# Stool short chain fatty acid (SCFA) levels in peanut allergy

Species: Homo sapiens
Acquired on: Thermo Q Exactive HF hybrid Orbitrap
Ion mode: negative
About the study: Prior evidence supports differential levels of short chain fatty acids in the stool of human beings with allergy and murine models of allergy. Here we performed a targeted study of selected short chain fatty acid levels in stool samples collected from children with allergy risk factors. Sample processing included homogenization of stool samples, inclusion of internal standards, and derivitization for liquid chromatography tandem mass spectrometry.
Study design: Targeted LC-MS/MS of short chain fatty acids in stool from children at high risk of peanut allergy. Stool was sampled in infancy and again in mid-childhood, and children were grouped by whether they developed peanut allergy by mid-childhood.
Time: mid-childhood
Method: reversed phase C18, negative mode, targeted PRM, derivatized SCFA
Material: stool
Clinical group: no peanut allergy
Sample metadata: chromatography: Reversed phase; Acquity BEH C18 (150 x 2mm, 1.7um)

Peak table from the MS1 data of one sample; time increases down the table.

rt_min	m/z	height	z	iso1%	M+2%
9.82	263.126	6.0e4	-	-	-
9.82	175.051	7.5e4	-	-	-
9.82	285.122	6.0e4	-	-	-
9.83	263.115	7.3e4	-	-	-
9.86	302.126	7.9e4	-	-	-
9.88	305.137	8.4e4	-	-	-
9.88	341.112	7.6e4	-	-	-
9.89	166.025	1.1e5	-	-	-
9.89	241.073	9.9e4	-	-	-
9.89	251.090	9.6e4	-	-	-
9.89	238.110	9.2e4	-	-	-
9.89	354.143	8.9e4	-	-	-
9.89	269.090	8.6e4	-	-	-
9.89	231.063	8.3e4	-	-	-
9.89	199.082	8.2e4	-	-	-
9.89	281.090	8.2e4	-	-	-
9.89	160.087	8.1e4	-	-	-
9.89	334.127	7.8e4	-	-	-
9.89	344.111	7.4e4	-	-	-
9.89	349.127	7.3e4	-	-	-
9.89	308.100	6.9e4	-	-	-
9.89	268.120	6.9e4	-	-	-
9.89	163.025	6.9e4	-	-	-
9.89	353.112	6.7e4	-	-	-
9.89	390.144	6.5e4	-	-	-
9.89	247.103	6.5e4	-	-	-
9.89	189.060	6.5e4	-	-	-
9.89	396.154	6.4e4	-	-	-
9.89	268.132	6.4e4	-	-	-
9.89	352.117	6.2e4	-	-	-
9.90	187.073	2.2e5	-	-	-
9.90	321.132	9.8e4	-	-	-
9.90	259.084	9.2e4	-	-	-
9.90	290.101	8.9e4	-	-	-
9.90	318.121	8.6e4	-	-	-
9.90	360.143	8.5e4	-	-	-
9.90	229.120	7.7e4	-	-	-
9.90	377.148	6.6e4	-	-	-
9.91	198.041	9.7e4	-	-	-
9.91	200.082	9.6e4	-	-	-
9.91	292.132	8.8e4	-	-	-
9.91	244.103	8.4e4	-	-	-
9.91	251.069	8.3e4	-	-	-
9.91	370.127	7.3e4	-	-	-
9.91	221.087	6.9e4	-	-	-
9.91	392.159	6.8e4	-	-	-
9.92	349.153	7.4e4	-	-	-
9.92	313.142	7.1e4	-	-	-
9.92	170.035	7.1e4	-	-	-
9.92	184.028	6.7e4	-	-	-
9.92	317.127	6.2e4	-	-	-
9.93	349.117	7.7e4	-	-	-
9.93	363.143	6.9e4	-	-	-
9.94	265.148	7.5e4	-	-	-
9.95	291.085	7.3e4	-	-	-
9.95	209.083	7.2e4	-	-	-
9.96	262.085	8.1e4	-	-	-
9.96	324.133	7.9e4	-	-	-
9.96	301.117	7.7e4	-	-	-
9.96	156.077	7.6e4	-	-	-
9.98	255.110	8.3e4	-	-	-
9.98	301.142	7.7e4	-	-	-
9.98	273.074	7.2e4	-	-	-
9.98	372.143	7.0e4	-	-	-
9.99	352.128	9.4e4	-	-	-
9.99	227.057	8.7e4	-	-	-
9.99	154.025	7.4e4	-	-	-
9.99	334.127	7.0e4	-	-	-
10.01	300.110	9.7e4	-	-	-
10.01	151.025	7.9e4	-	-	-
10.01	242.116	7.7e4	-	-	-
10.01	380.159	7.6e4	-	-	-
10.01	281.079	7.5e4	-	-	-
10.01	202.081	7.2e4	-	-	-
10.01	303.111	7.1e4	-	-	-
10.01	299.101	7.1e4	-	-	-
10.01	198.067	7.0e4	-	-	-
10.01	260.098	6.7e4	-	-	-
10.02	363.133	1.0e5	-	-	-
10.02	186.051	9.3e4	-	-	-
10.02	242.087	8.2e4	-	-	-
10.02	382.138	8.2e4	-	-	-
10.02	308.100	7.9e4	-	-	-
10.02	177.066	7.8e4	-	-	-
10.02	352.117	6.8e4	-	-	-
10.03	270.089	4.2e5	-	-	-
10.03	310.116	1.1e5	-	-	-
10.03	279.121	8.6e4	-	-	-
10.03	216.077	8.5e4	-	-	-
10.03	340.153	7.4e4	-	-	-
10.04	229.109	9.9e4	-	-	-
10.04	159.040	8.9e4	-	-	-
10.06	265.148	8.0e4	-	-	-
10.08	163.025	6.7e4	-	-	-
10.09	274.131	7.0e4	-	-	-
10.10	179.045	9.9e4	-	-	-
10.10	281.090	7.5e4	-	-	-
10.10	332.148	6.8e4	-	-	-
10.10	167.093	6.8e4	-	-	-
10.10	190.038	6.1e4	-	-	-
